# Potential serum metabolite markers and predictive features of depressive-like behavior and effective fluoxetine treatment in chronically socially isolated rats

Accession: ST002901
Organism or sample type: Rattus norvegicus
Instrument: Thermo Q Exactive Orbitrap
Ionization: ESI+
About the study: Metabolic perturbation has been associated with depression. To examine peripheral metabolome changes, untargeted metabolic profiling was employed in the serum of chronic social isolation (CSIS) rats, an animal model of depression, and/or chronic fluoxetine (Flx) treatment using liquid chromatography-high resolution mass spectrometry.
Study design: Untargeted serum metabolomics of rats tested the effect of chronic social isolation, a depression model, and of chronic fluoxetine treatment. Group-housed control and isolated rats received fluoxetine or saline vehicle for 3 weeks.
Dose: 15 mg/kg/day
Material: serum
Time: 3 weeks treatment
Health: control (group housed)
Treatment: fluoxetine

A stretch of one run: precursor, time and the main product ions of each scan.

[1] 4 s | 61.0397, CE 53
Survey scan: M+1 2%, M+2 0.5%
[61.040,100], [56.693,2], [51.542,2]

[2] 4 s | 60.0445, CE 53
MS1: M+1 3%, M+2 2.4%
[60.045,100], [57.162,1], [50.932,1]

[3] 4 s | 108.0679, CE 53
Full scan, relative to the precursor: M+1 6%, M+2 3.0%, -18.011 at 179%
[66.235,100], [91.626,98], [86.219,94], [73.140,90], [77.042,86], [75.203,85], [62.224,84], [51.147,74]

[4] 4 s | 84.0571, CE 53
[56.050,100], [56.029,24], [58.949,23]

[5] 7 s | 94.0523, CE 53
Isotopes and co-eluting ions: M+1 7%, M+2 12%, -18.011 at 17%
[54.697,100], [71.770,98], [67.894,95], [63.520,83], [58.365,81], [54.606,81], [58.529,80], [58.406,77]

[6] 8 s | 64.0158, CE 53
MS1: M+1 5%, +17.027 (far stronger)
[59.508,100], [51.309,97], [50.555,93], [55.618,92], [56.000,91]

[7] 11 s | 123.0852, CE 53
[123.086,100], [95.061,11], [68.058,11], [80.050,10], [91.953,10], [96.075,9], [101.052,8], [87.903,7], [78.034,7]

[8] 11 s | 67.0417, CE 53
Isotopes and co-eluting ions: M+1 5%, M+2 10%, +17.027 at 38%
[63.428,100], [53.124,99], [60.054,98]

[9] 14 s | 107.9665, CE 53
[64.337,100], [101.922,99], [88.543,95], [59.450,94], [102.926,90], [61.642,90], [59.196,89]

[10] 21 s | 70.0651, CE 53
[70.065,100], [58.095,9]

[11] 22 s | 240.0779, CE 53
[127.013,100], [91.950,15], [95.898,12], [129.071,11], [61.087,10]

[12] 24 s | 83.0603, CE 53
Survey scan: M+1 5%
[83.061,100], [71.137,55]

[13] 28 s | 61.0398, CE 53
[61.040,100], [56.215,2]

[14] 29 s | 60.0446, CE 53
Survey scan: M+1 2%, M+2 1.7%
[60.045,100], [60.081,29]

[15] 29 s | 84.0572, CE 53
[56.050,100], [72.212,39], [68.325,32], [60.338,27]

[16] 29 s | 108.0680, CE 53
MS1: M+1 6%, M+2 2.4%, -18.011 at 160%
[82.034,100], [86.001,89]

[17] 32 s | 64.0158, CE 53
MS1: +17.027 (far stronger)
[64.019,100], [50.479,81], [61.723,81], [52.867,73]

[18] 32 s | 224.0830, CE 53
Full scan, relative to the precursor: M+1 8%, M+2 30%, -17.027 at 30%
[125.016,100], [72.937,49], [56.943,41], [113.964,19], [131.975,16], [214.943,15], [59.019,12], [67.061,12], [55.935,11], [73.906,11]

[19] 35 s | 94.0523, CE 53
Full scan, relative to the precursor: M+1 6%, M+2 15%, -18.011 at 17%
[70.543,100], [60.289,99], [64.494,92], [53.149,90], [74.122,90]

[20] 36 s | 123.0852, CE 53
[123.086,100], [80.049,20], [95.061,13]

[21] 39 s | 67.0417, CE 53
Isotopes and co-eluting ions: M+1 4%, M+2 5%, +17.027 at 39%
[62.232,100], [54.955,89], [58.917,88]

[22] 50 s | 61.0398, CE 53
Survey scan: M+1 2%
[61.040,100]

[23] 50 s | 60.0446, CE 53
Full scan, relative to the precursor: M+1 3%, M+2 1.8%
[60.045,100], [55.871,1], [58.340,1]

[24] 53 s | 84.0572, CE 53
[56.050,100], [54.407,46]

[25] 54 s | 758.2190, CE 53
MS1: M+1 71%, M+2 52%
[91.058,100], [73.047,25], [758.223,25], [79.021,19], [114.074,19], [62.990,15], [61.011,13], [227.023,12], [81.001,12], [167.056,11]

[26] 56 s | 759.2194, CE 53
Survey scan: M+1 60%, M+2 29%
[91.058,100], [91.951,99], [67.055,62], [55.055,49], [114.074,40], [79.054,39], [283.144,37], [385.367,35], [477.785,34], [505.975,33]

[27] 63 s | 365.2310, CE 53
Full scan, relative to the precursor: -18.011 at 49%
[91.953,100], [135.869,42], [91.948,41], [79.055,38]

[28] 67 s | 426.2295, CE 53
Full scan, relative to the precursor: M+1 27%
[59.050,100], [91.054,96], [67.055,78], [55.055,72], [95.050,61], [97.011,58], [79.054,57], [426.231,56], [55.018,48], [254.243,42]

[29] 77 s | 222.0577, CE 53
[91.949,100], [127.013,53], [68.434,50], [185.382,49], [99.521,42], [63.416,41], [194.516,41], [104.419,41], [58.782,38], [64.999,37]

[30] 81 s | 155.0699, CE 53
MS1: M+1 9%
[155.071,100], [81.070,28], [68.997,24], [79.054,17], [87.008,14], [91.949,10], [86.097,10]

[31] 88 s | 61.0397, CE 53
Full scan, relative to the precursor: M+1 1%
[61.040,100], [57.830,4], [50.646,3], [56.059,3]

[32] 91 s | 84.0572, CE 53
[56.050,100], [56.859,17]

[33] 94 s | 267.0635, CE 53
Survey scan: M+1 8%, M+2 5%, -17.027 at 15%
[98.985,100], [104.050,51], [159.872,43], [66.970,35]

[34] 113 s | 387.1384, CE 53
[125.015,100], [126.019,67], [387.141,32], [91.951,28], [142.966,19], [206.993,18]

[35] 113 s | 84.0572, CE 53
[56.050,100], [78.927,28], [68.044,27], [66.884,26], [54.084,24]

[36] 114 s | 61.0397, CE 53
[61.040,100], [56.892,3], [53.906,3], [53.933,2]

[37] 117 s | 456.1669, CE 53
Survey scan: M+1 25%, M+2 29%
[127.013,100], [91.953,25], [91.948,20], [209.054,19], [88.106,16], [386.107,14], [125.015,14], [90.059,13]

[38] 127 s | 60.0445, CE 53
[60.045,100], [55.030,2]

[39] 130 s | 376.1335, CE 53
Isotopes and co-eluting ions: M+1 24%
[127.013,100], [168.882,34], [82.933,28], [62.061,26]

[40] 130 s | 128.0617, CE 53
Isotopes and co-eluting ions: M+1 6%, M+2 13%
[128.062,100], [111.056,22], [85.076,19], [102.047,15], [90.042,13], [55.055,12], [91.050,7]

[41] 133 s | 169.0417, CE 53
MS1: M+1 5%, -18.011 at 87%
[128.016,100], [127.013,44], [90.042,23], [102.000,13], [89.039,10], [91.050,9], [100.997,6]

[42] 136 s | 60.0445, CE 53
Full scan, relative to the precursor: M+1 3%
[56.082,100]

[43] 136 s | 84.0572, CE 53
[56.050,100], [57.071,26], [59.890,25]

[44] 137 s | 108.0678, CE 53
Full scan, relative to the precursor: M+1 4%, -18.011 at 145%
[102.895,100], [67.939,94], [55.009,85]

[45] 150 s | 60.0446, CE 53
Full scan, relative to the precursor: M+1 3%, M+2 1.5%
[60.045,100], [56.259,2]

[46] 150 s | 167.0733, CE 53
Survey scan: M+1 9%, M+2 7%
[85.065,100], [126.019,85], [57.034,38], [90.043,33], [78.100,30], [94.867,26]

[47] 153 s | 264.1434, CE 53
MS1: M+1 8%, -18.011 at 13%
[86.097,100], [86.027,84], [62.976,65], [75.935,64]

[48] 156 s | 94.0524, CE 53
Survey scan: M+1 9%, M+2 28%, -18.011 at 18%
[91.950,100], [54.034,81], [89.023,73]

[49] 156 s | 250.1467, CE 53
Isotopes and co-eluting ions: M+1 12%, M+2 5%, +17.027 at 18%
[250.148,100], [55.055,27], [84.081,25], [127.013,23], [82.065,22], [83.919,19]

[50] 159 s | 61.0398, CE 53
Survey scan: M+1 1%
[61.040,100], [56.538,3], [53.655,2]

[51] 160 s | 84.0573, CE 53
[56.050,100], [64.215,41], [56.877,37], [52.398,36], [59.401,34], [52.642,32], [63.443,31]

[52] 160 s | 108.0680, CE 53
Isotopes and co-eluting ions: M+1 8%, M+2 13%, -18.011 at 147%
[61.011,100], [77.341,96], [97.741,92], [91.391,90], [53.250,77], [50.760,70], [57.212,68]

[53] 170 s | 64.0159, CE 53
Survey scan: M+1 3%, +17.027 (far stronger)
[64.060,100]

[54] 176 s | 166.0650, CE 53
[125.016,100], [89.039,29], [99.000,15], [59.063,12], [90.047,11], [61.002,11], [63.023,4]

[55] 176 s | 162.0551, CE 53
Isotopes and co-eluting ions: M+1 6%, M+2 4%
[58.066,100], [58.995,79], [162.058,19], [99.027,16], [86.990,13], [116.053,8], [105.001,8], [73.011,7], [145.032,5], [82.065,3]

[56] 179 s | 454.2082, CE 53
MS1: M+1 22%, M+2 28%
[125.016,100], [249.003,27], [174.920,23], [58.981,19]

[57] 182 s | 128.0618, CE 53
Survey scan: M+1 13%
[128.062,100], [102.047,11], [78.047,9], [90.042,8], [115.100,3], [50.988,3]

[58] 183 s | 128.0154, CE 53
[128.016,100], [102.047,60], [78.047,46], [90.042,40], [102.001,24], [82.065,22], [120.898,20], [102.933,15]

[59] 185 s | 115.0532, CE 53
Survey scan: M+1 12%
[115.055,100], [89.039,20], [91.951,10], [91.937,8]

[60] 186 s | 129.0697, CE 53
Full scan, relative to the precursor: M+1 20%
[129.071,100], [71.013,20], [88.040,19], [102.047,9], [86.096,8], [75.981,8]

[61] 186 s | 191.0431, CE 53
[153.070,100], [154.078,57], [152.062,40], [191.045,36], [128.062,15], [141.070,5], [115.054,5], [125.016,4], [169.065,3], [160.928,3]

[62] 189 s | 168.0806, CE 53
[127.013,100], [89.039,30], [100.997,17], [90.047,12], [63.023,4]

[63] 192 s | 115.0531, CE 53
[115.055,100], [91.949,21], [89.039,14], [91.954,13], [104.989,9], [70.065,7]

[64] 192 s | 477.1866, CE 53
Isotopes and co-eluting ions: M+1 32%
[127.013,100], [56.043,67], [107.909,63], [68.012,59]

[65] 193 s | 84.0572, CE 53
[56.050,100], [69.597,24], [57.907,23], [64.115,22]

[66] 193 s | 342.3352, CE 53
[342.336,100], [91.951,77], [283.266,68], [220.766,60], [145.159,58], [75.949,57], [122.953,56]

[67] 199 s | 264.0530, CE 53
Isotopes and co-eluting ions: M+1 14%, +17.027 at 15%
[112.071,100], [88.696,99], [80.407,96], [224.681,95], [67.208,87], [68.778,86], [77.148,86]

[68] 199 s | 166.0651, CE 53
[125.016,100], [89.039,31], [99.000,17], [90.047,12], [63.023,4], [59.063,3], [61.002,3]

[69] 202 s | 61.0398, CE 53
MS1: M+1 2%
[61.040,100]

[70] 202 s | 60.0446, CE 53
[60.045,100], [53.092,1]

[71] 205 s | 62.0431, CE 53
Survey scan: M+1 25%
[62.043,100], [57.104,1], [60.397,1]

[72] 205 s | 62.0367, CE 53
[62.043,100], [62.037,56]

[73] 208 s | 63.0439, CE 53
[63.044,100]

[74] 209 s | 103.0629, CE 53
[61.040,100], [62.043,47], [62.037,29]

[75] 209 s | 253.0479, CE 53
[91.951,100], [102.790,68], [88.426,67], [122.707,66], [62.709,64], [232.741,62], [195.788,62], [88.828,60]

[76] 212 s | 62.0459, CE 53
[62.043,100], [62.037,67]

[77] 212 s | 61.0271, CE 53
[61.040,100]

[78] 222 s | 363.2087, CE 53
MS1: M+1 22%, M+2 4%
[363.211,100], [263.122,19], [245.111,18], [144.081,18], [117.058,13], [105.070,12], [79.054,11], [91.952,11], [131.073,10], [132.081,10]

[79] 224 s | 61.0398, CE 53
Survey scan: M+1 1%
[61.040,100]

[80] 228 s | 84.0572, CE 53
[56.050,100], [60.626,23], [51.131,23]

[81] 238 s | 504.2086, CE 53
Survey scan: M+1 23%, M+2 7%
[221.111,100], [223.108,74], [90.038,34], [222.114,30], [71.990,30], [225.033,26], [483.105,24], [395.358,24], [73.986,23], [157.960,22]

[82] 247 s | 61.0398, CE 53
[61.040,100]

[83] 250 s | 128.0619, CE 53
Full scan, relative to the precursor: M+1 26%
[128.063,100], [102.047,20], [78.047,6]

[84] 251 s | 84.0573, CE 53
[56.050,100], [60.980,30], [78.038,25], [80.009,24]

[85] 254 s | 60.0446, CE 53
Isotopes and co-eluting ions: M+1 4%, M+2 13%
[60.045,100], [60.081,28]

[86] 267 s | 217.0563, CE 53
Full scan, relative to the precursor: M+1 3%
[156.041,100], [190.005,51], [103.820,45], [96.412,43], [96.540,39], [64.774,38], [58.353,36]

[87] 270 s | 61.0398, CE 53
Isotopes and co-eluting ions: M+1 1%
[61.040,100]

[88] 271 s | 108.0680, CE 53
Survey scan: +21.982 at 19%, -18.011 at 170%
[93.997,100], [73.063,99], [66.992,92], [55.064,86]

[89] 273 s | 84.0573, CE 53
[56.050,100], [64.068,24], [68.970,20]

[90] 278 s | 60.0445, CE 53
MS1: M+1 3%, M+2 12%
[60.045,100], [54.995,1]

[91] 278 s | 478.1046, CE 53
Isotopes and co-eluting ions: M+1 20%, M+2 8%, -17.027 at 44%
[134.060,100], [91.949,33], [79.054,27], [420.703,24], [293.125,23], [415.227,23], [305.358,23], [58.086,21], [254.258,21], [119.993,21]

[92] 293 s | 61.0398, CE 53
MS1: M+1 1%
[61.040,100]

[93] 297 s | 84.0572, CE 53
[56.050,100], [71.917,26], [59.004,25], [53.992,21]

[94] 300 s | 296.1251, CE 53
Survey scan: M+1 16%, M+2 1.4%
[119.745,100], [69.238,68], [68.767,66], [249.170,60], [93.877,58], [69.090,54], [66.761,51]

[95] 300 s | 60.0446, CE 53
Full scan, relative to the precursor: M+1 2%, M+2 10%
[60.045,100], [54.734,2], [54.596,1], [54.521,1]

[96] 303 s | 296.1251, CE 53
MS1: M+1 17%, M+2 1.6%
[87.079,100], [84.611,97], [72.325,90], [75.434,88], [69.375,80]

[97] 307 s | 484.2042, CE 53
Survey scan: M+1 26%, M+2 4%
[84.045,100], [137.046,51], [296.128,45], [80.967,41], [93.868,37], [62.906,35], [51.910,32]

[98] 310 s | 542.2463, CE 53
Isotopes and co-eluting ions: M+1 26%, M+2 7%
[82.066,100], [229.120,68], [247.132,62], [55.055,61], [107.102,48], [535.244,47], [394.011,47], [238.273,44], [80.963,44], [195.881,43]

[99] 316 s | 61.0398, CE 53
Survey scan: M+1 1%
[61.040,100]

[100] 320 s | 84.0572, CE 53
[56.050,100], [51.960,19]

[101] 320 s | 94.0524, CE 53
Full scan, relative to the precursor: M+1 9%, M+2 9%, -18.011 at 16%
[54.034,100], [52.050,81], [73.031,81]

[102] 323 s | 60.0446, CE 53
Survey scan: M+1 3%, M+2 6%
[60.045,100], [60.081,28]

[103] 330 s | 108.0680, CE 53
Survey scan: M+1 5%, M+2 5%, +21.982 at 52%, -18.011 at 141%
[75.454,100], [68.401,84], [88.981,84], [91.951,82], [59.196,77], [67.500,72], [61.603,72], [71.293,70], [52.463,67]

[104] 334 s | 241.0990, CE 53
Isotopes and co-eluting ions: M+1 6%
[128.016,100], [127.013,68], [241.100,32], [129.067,26], [91.949,22], [121.164,21], [103.035,20], [75.880,19]

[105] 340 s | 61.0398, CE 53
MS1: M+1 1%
[61.040,100]

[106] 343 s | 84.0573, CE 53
[56.050,100], [66.793,20]

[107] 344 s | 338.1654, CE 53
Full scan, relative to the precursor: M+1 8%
[111.081,100], [129.105,73], [113.097,72], [98.078,52], [85.075,39], [218.124,25], [171.116,25], [141.105,20], [111.066,18], [320.159,16]

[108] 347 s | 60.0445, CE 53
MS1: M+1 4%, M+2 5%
[60.045,100], [53.433,1], [54.138,1]

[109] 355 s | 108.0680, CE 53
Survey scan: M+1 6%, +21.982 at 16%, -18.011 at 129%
[69.764,100]

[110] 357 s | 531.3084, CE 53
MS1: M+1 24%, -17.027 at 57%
[91.055,100], [91.951,91], [239.078,85], [67.055,81], [478.264,75], [480.856,74], [104.851,67], [138.931,65], [89.900,61], [54.023,53]

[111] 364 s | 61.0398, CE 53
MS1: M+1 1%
[61.040,100]

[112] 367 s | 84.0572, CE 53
[56.050,100], [58.283,26], [50.125,22], [58.726,20]

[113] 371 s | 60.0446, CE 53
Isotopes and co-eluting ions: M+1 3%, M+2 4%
[60.045,100], [60.081,16]

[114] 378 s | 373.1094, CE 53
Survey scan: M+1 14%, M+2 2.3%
[197.080,100], [373.110,96], [225.220,63], [73.410,49], [125.652,48], [71.565,47], [90.705,44], [51.792,33]

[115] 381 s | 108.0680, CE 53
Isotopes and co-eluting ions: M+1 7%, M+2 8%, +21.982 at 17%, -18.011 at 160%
[88.460,100], [52.591,88], [63.803,82]

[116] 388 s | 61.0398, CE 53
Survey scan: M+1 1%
[61.040,100]

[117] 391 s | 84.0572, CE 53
[56.050,100], [50.978,21], [63.894,17]

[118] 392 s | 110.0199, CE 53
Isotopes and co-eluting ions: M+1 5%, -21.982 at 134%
[61.620,100], [59.514,94], [92.233,89], [67.898,81], [53.518,80], [101.605,79], [56.625,78], [66.769,78], [62.122,78], [58.002,73]
